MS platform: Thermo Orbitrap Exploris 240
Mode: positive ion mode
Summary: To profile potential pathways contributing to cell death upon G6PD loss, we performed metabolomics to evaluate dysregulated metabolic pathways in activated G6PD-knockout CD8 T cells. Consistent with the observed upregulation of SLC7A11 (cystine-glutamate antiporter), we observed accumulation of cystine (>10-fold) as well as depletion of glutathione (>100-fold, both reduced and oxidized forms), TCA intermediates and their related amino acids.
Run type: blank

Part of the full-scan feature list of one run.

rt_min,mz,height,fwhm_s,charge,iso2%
2.83,288.253,6.5e5,7,1,-
2.83,600.469,6.0e5,7,1,-
2.83,200.164,4.3e5,7,-,-
2.83,476.264,2.1e5,11,1,-
2.83,672.526,2.1e5,7,1,-
2.83,213.102,2.0e5,6,-,-
2.83,629.342,1.4e5,5,-,-
2.85,620.437,9.6e5,7,1,9
2.85,658.510,3.7e5,7,1,-
2.85,448.233,3.6e5,10,1,-
2.85,324.238,2.8e5,6,-,-
2.85,158.154,2.6e5,20,-,-
2.85,528.411,1.3e5,6,1,-
2.85,212.164,1.2e5,14,-,-
2.87,664.463,8.2e5,6,1,9
2.87,243.183,6.3e5,6,2,-
2.87,644.495,3.7e5,7,1,-
2.87,702.537,1.9e5,7,1,-
2.89,122.096,2.2e6,7,1,-
2.89,178.159,8.0e5,50,-,-
2.89,249.170,6.6e5,6,1,-
2.89,708.490,5.9e5,6,1,8
2.89,136.112,5.2e5,68,-,-
2.89,231.159,3.2e5,7,-,-
2.89,688.521,1.9e5,6,-,-
2.89,266.196,1.5e5,5,-,-
2.91,752.516,3.8e5,6,1,-
2.91,384.296,2.2e5,6,-,-
2.91,155.107,1.2e5,8,-,-
2.91,732.547,1.2e5,6,1,-
2.93,187.144,2.4e6,5,1,1
2.93,309.227,1.5e6,5,1,-
2.93,326.254,4.0e5,5,1,-
2.93,796.542,1.9e5,4,1,-
2.95,343.296,3.1e6,5,1,2
2.95,251.185,2.3e6,5,1,-
2.95,371.327,1.1e6,5,1,2
2.95,399.358,4.0e5,5,1,-
2.95,218.175,2.6e5,5,-,-
2.95,290.269,2.5e5,6,1,-
2.95,318.300,2.3e5,4,1,-
2.95,244.191,2.0e5,5,-,-
2.95,226.180,1.7e5,5,-,-
2.95,240.232,1.4e5,5,-,-
2.95,365.277,1.3e5,4,-,-
2.95,327.337,1.2e5,5,-,-
2.97,270.315,2.0e7,5,1,2
2.97,156.138,1.4e6,18,1,-
2.97,312.363,1.3e6,6,1,-
2.97,239.149,1.3e6,66,-,-
2.97,284.331,9.9e5,5,1,-
2.97,298.347,4.6e5,5,1,-
2.97,304.300,3.6e5,5,1,-
2.97,315.264,3.2e5,6,1,-
2.97,332.331,2.0e5,5,1,-
2.97,181.026,1.5e5,6,-,-
2.97,201.160,1.2e5,26,-,-
2.97,244.263,1.2e5,6,-,-
2.97,326.378,1.2e5,5,-,-
2.98,128.954,1.3e6,5,-,-
2.98,344.228,3.8e5,27,1,-
2.98,306.290,1.6e5,7,1,-
2.98,203.223,1.4e5,9,-,-
3.00,122.081,1.5e5,42,-,-
3.03,146.165,1.2e5,18,-,-
3.05,168.946,5.8e5,8,-,-
3.05,234.918,4.8e5,8,-,-
3.05,388.254,1.9e5,24,1,-
3.07,128.954,1.5e6,9,-,-
3.11,119.126,1.9e6,13,-,-
3.14,144.927,3.3e5,48,-,-
3.16,274.910,1.3e5,25,-,-
3.18,200.237,5.0e6,10,1,-
3.18,184.920,1.6e5,35,-,-
3.20,128.954,1.5e6,20,1,-
3.20,168.946,6.2e5,11,-,-
3.21,119.126,1.7e6,9,-,-
3.21,234.918,5.2e5,11,1,-
3.21,250.892,1.4e5,29,-,-
3.25,156.138,9.8e5,27,-,-
3.31,201.241,1.1e6,11,-,-
3.31,242.284,1.8e5,26,1,-
3.47,178.159,5.5e5,9,-,-
3.55,178.159,7.0e5,5,-,-
3.57,201.241,9.8e5,13,-,-
3.57,164.143,5.8e5,13,-,-
3.59,122.096,1.1e6,10,-,-
3.61,119.126,1.7e6,9,-,-
3.65,239.149,8.1e5,6,-,-
3.69,128.954,7.2e5,16,-,-
3.69,138.091,2.2e5,17,1,-
3.71,200.237,9.1e6,56,-,-
3.73,122.096,1.5e6,7,-,-
3.75,239.149,8.9e5,6,-,-
3.75,400.887,1.4e5,44,-,-
3.82,195.123,2.0e6,56,-,-
3.84,136.112,1.1e6,11,-,-
3.92,122.096,6.1e6,9,-,-
3.92,178.159,1.7e6,17,-,-
3.92,136.112,1.6e6,5,-,-
4.06,374.338,1.3e5,19,1,-
4.06,391.961,1.3e5,21,1,-
4.08,122.096,1.2e7,13,1,3
4.08,119.126,2.3e6,11,-,-
4.08,123.092,1.5e6,4,-,-
4.08,186.222,5.8e5,120,-,-
4.08,163.133,3.7e5,214,1,-
4.08,496.421,2.3e5,22,1,-
4.08,458.348,2.1e5,23,1,-
4.08,338.267,1.7e5,20,1,-
4.10,150.128,2.8e6,15,1,-
4.10,178.159,2.7e6,11,1,-
4.10,164.143,2.7e6,17,1,-
4.10,678.479,1.2e6,9,1,18
4.10,634.453,7.9e5,13,1,7
4.10,658.510,7.8e5,12,1,7
4.10,130.065,7.2e5,10,1,-
4.10,644.495,6.6e5,10,1,8
4.10,147.092,6.5e5,8,-,-
4.10,614.484,6.4e5,14,1,8
4.10,590.426,6.2e5,18,1,7
4.10,570.458,5.7e5,18,1,5
4.10,526.431,5.1e5,19,1,-
4.10,600.468,5.0e5,13,1,-
4.10,716.552,4.7e5,7,1,10
4.10,546.400,4.5e5,20,1,7
4.10,212.143,4.1e5,26,1,-
4.10,556.442,4.1e5,18,1,-
4.10,440.410,4.0e5,23,1,-
4.10,175.123,4.0e5,10,1,-
4.10,482.405,3.8e5,22,1,-
4.10,161.107,3.6e5,9,1,-
4.10,512.416,3.3e5,19,1,-
4.10,438.379,3.2e5,22,1,-
4.10,672.526,3.1e5,12,1,8
4.10,468.389,3.0e5,20,1,-
4.10,144.081,3.0e5,10,-,-
4.10,502.374,3.0e5,23,1,-
4.10,584.473,2.8e5,18,1,-
4.10,628.500,2.8e5,15,1,9
4.10,540.447,2.7e5,19,1,-
4.10,372.347,2.2e5,15,1,-
4.10,424.363,2.2e5,22,1,-
4.10,226.159,2.1e5,26,1,-
4.10,422.378,2.0e5,23,1,-
4.10,468.441,2.0e5,22,1,-
4.10,452.395,2.0e5,22,1,-
4.10,192.175,1.7e5,22,-,-
4.10,146.118,1.6e5,13,-,-
4.10,198.128,1.6e5,20,1,-
4.10,336.311,1.4e5,12,1,-
4.10,280.154,1.4e5,42,-,-
4.10,201.159,1.3e5,7,-,-
4.10,408.368,1.3e5,20,1,-
4.10,610.184,1.2e5,32,1,30
4.10,380.337,1.2e5,16,1,-
4.12,722.505,2.1e6,6,1,9
4.12,316.285,1.9e6,14,1,2
4.12,702.537,1.3e6,7,1,10
4.12,688.521,1.0e6,6,1,9
4.12,288.253,7.9e5,14,1,-
4.12,344.316,5.3e5,13,1,-
4.12,260.222,3.1e5,14,-,-
4.12,466.175,2.2e5,6,-,-
4.12,137.107,1.9e5,8,-,-
4.12,162.128,1.5e5,15,-,-
4.12,238.180,1.4e5,8,-,-
4.12,228.196,1.3e5,19,-,-
4.12,394.353,1.3e5,22,1,-
4.12,227.154,1.2e5,8,-,-
4.12,122.094,1.2e5,7,-,-
4.12,199.169,1.2e5,24,-,-
4.14,136.112,3.1e6,13,1,-
4.14,766.532,1.5e6,6,1,11
4.14,746.563,9.7e5,5,1,10
4.14,732.547,6.9e5,6,1,11
4.14,790.589,5.0e5,6,1,10
4.14,760.579,4.2e5,5,1,-
4.14,299.258,3.7e5,6,-,-
4.14,804.605,2.2e5,5,1,-
4.14,372.223,2.0e5,6,-,-
4.14,616.463,1.4e5,7,-,-
4.14,142.123,1.3e5,8,-,-
4.16,237.196,1.6e6,5,1,-
4.16,272.186,8.6e5,5,1,-
4.16,810.558,7.9e5,6,1,11
4.16,255.159,5.9e5,5,-,-
4.16,854.584,4.3e5,5,1,-
4.16,171.138,3.5e5,5,-,-
4.16,776.574,3.3e5,5,1,-
4.16,271.227,3.0e5,5,-,-
4.16,458.322,2.8e5,5,2,-
4.16,212.128,2.7e5,5,-,-
4.16,189.148,2.7e5,5,-,-
4.16,300.217,2.6e5,5,-,-
4.16,480.335,2.4e5,5,-,-
4.16,834.616,2.0e5,5,1,-
4.16,214.144,1.8e5,7,-,-
4.16,198.149,1.8e5,6,-,-
4.16,216.159,1.7e5,6,-,-
4.16,448.337,1.7e5,5,2,-
4.16,898.610,1.7e5,5,1,-
4.16,820.600,1.7e5,5,-,-
4.16,186.185,1.7e5,6,-,-
4.16,172.133,1.6e5,7,-,-
4.16,124.076,1.6e5,6,-,-
4.16,416.249,1.5e5,5,-,-
4.16,170.117,1.4e5,6,-,-
4.16,441.330,1.4e5,5,2,-
4.16,354.264,1.4e5,3,-,-
4.16,524.361,1.3e5,3,2,-
4.16,225.159,1.3e5,3,-,-
4.16,297.242,1.3e5,6,-,-
4.16,416.228,1.3e5,3,-,-
4.16,470.350,1.3e5,5,-,-
4.16,128.107,1.2e5,15,-,-
4.16,269.211,1.2e5,6,-,-
4.18,138.091,2.3e6,3,1,-
4.18,192.160,7.2e5,5,-,-
4.18,140.107,6.9e5,5,-,-
4.18,290.269,3.1e5,5,-,-
4.18,304.285,2.3e5,5,-,-
4.18,307.115,1.5e5,5,-,-
4.20,195.123,2.8e6,8,-,-
4.20,299.149,5.8e5,7,1,-
4.20,321.131,5.7e5,5,1,-
4.20,165.076,3.6e5,6,-,-
4.20,316.175,1.5e5,7,-,-
4.20,344.207,1.4e5,6,-,-
4.22,239.149,1.2e6,29,-,-
4.22,128.954,6.0e5,6,-,-
4.25,151.097,7.7e5,70,-,-
4.35,119.126,1.6e6,14,-,-
4.43,200.237,1.1e7,20,-,-
4.46,195.123,3.0e6,27,1,1
4.46,128.954,6.7e5,52,-,-
4.48,119.126,1.7e6,6,-,-
4.53,151.096,7.2e5,139,-,-
4.53,315.144,2.2e5,9,1,-
4.53,337.126,1.3e5,9,1,-
4.61,202.078,1.0e6,17,-,-
4.66,200.237,1.4e7,45,1,1
4.69,239.149,9.8e5,14,-,-
4.71,270.316,1.7e6,27,1,2
4.74,200.232,1.2e5,57,-,-
4.77,239.149,9.7e5,54,-,-
4.84,202.078,1.0e6,14,-,-
4.92,400.887,1.6e5,161,-,-
5.00,119.126,1.5e6,9,-,-
5.13,202.078,9.9e5,11,-,-
5.13,188.128,9.6e5,13,-,-
5.16,122.096,6.9e5,49,-,-
5.19,119.126,1.8e6,30,-,-
5.24,202.179,1.1e7,8,-,-
5.24,130.159,7.2e5,33,-,-
5.34,130.159,8.6e5,6,-,-
5.37,128.953,5.0e5,32,-,-
5.39,202.179,2.0e7,14,1,-
5.39,178.159,4.1e5,105,-,-
5.44,202.078,1.0e6,35,-,-
5.47,130.159,9.6e5,9,-,-
5.55,188.128,1.8e6,30,1,-
5.72,130.159,1.0e6,10,-,-
5.83,130.159,1.1e6,14,-,-
5.89,202.078,9.7e5,12,-,-
6.00,239.149,1.1e6,26,-,-
6.03,128.954,4.9e5,22,-,-
6.12,128.954,4.9e5,15,-,-
6.14,171.149,2.4e6,22,1,-
6.17,202.078,9.9e5,17,-,-
6.26,208.154,1.3e5,22,-,-
6.31,239.149,1.1e6,22,-,-
6.43,122.096,7.2e5,25,-,-
6.51,130.159,1.5e6,17,-,-
6.57,202.078,9.8e5,22,-,-
6.68,122.096,7.6e5,25,-,-
6.71,202.078,9.9e5,10,-,-
6.85,130.159,2.1e6,12,-,-
6.90,119.126,1.4e6,15,-,-
6.93,304.285,1.5e5,12,1,-
6.99,244.191,4.9e5,8,1,-
6.99,266.173,1.7e5,8,-,-
7.01,130.159,3.5e6,13,-,-
7.01,371.327,1.2e6,6,1,-
7.01,399.358,5.0e5,6,1,-
7.01,365.278,4.9e5,6,1,-
7.01,226.180,3.4e5,8,1,-
7.01,302.244,3.4e5,6,1,3
7.01,230.248,1.6e5,6,-,-
7.01,393.309,1.6e5,5,-,-
7.01,240.232,1.5e5,6,-,-
7.01,169.133,1.4e5,6,-,-
7.01,484.186,1.2e5,5,-,-
7.04,343.295,3.6e6,6,1,2
7.04,312.363,1.6e6,6,1,-
7.04,284.331,9.3e5,6,1,-
7.04,401.349,6.0e5,6,1,-
7.04,315.264,4.8e5,5,1,-
7.04,318.264,3.2e5,8,1,-
7.04,242.284,2.3e5,8,1,-
7.04,429.380,2.2e5,6,-,-
7.04,202.216,1.7e5,6,-,-
7.04,244.263,1.4e5,6,-,-
7.06,195.123,5.5e6,9,1,1
7.06,239.149,4.0e6,11,1,1
7.06,300.202,2.1e6,9,1,30
7.06,344.228,1.5e6,8,1,2
7.06,256.175,1.2e6,11,1,-
7.06,202.078,1.1e6,21,-,-
7.06,283.175,9.7e5,9,1,-
7.06,388.254,8.0e5,8,1,2
7.06,432.280,5.3e5,8,1,3
7.06,217.105,4.7e5,11,1,-
7.06,476.307,4.2e5,10,1,-
7.06,133.086,2.8e5,11,-,-
7.06,173.078,2.7e5,42,1,-
7.06,261.131,2.6e5,11,1,-
7.06,212.149,2.0e5,9,-,-
7.06,240.180,1.8e5,101,1,-
7.06,200.237,1.4e5,9,-,-
7.06,327.201,1.3e5,9,1,-
7.06,305.157,1.2e5,9,-,-
7.09,130.159,4.1e6,12,-,-
7.09,128.954,1.1e6,9,-,-
7.09,151.096,8.1e5,26,-,-
7.09,237.196,7.1e5,25,1,-
7.09,520.333,3.3e5,8,1,-
7.09,564.359,2.5e5,10,1,-
7.09,608.385,1.8e5,10,1,-
7.09,652.412,1.3e5,10,1,-
7.20,287.233,2.8e5,11,1,-
7.23,128.954,1.0e6,7,-,-
7.26,131.162,3.7e5,28,-,-
7.26,186.185,2.6e5,7,-,-
7.29,144.927,2.9e5,22,-,-
7.32,217.191,1.3e5,7,-,-
7.35,128.954,1.3e6,7,-,-
7.35,234.918,4.0e5,38,-,-
7.35,176.164,1.2e5,15,-,-
7.38,122.081,1.2e5,54,-,-
7.48,119.126,1.6e6,8,-,-
7.48,128.954,1.2e6,8,-,-
7.58,186.185,5.7e5,11,1,-
7.64,119.126,1.8e6,13,-,-
7.70,168.946,5.1e5,45,-,-
7.70,144.927,2.8e5,27,-,-
7.83,128.953,1.3e6,8,-,-
7.83,150.128,1.7e5,17,1,-
7.92,128.954,1.3e6,6,-,-
7.95,178.123,6.4e5,17,1,-
7.95,187.144,4.7e5,19,1,-
8.01,168.946,5.8e5,19,-,-
8.01,144.928,3.1e5,17,-,-
8.04,119.126,2.0e6,32,-,-
8.14,128.953,1.4e6,23,-,-
8.14,239.149,3.4e5,57,-,-
8.22,119.126,2.0e6,20,-,-
8.22,158.154,1.7e6,18,1,-
8.28,144.928,3.5e5,46,-,-
8.28,274.910,1.5e5,114,-,-
8.37,128.954,1.4e6,28,-,-
8.49,202.078,9.1e5,30,-,-
8.73,140.002,2.8e5,30,1,-
8.73,199.001,2.3e5,28,1,35
8.73,200.023,1.7e5,23,1,-
8.73,199.999,1.5e5,32,1,-
8.76,181.029,2.4e5,30,1,-
8.79,119.126,1.4e6,27,-,-
8.81,202.078,9.2e5,16,-,-
8.81,202.922,1.3e5,24,-,-
8.84,250.892,1.7e5,201,-,-
8.87,119.126,1.4e6,25,-,-
8.87,318.900,1.5e5,116,-,-
8.90,234.918,5.4e5,153,1,-
8.90,184.920,2.0e5,182,-,-
8.93,168.946,6.4e5,98,1,1
8.96,128.953,1.5e6,19,-,-
8.99,239.149,2.7e5,9,-,-
9.08,239.149,2.9e5,7,-,-
9.23,119.126,1.2e6,11,-,-
9.41,134.118,1.7e5,55,-,-
9.50,128.954,1.1e6,21,-,-
9.62,144.928,2.6e5,16,-,-
9.65,202.078,9.4e5,9,-,-
9.70,119.126,1.0e6,9,-,-
9.73,202.078,9.3e5,7,-,-
9.73,195.123,3.8e5,42,-,-
9.73,144.928,2.7e5,24,-,-
9.79,158.154,7.7e5,14,1,-
9.85,128.954,1.1e6,29,-,-
9.87,202.078,9.4e5,35,-,-
9.90,140.002,2.7e5,30,-,-
10.10,128.954,1.3e6,28,-,-
10.18,140.002,5.2e5,17,-,-
10.27,140.002,5.9e5,12,1,-
10.27,181.029,4.8e5,32,1,-
10.27,200.023,4.4e5,23,1,-
10.27,199.001,2.9e5,51,1,39
10.27,199.999,2.2e5,33,1,-
10.27,165.051,2.1e5,30,1,11
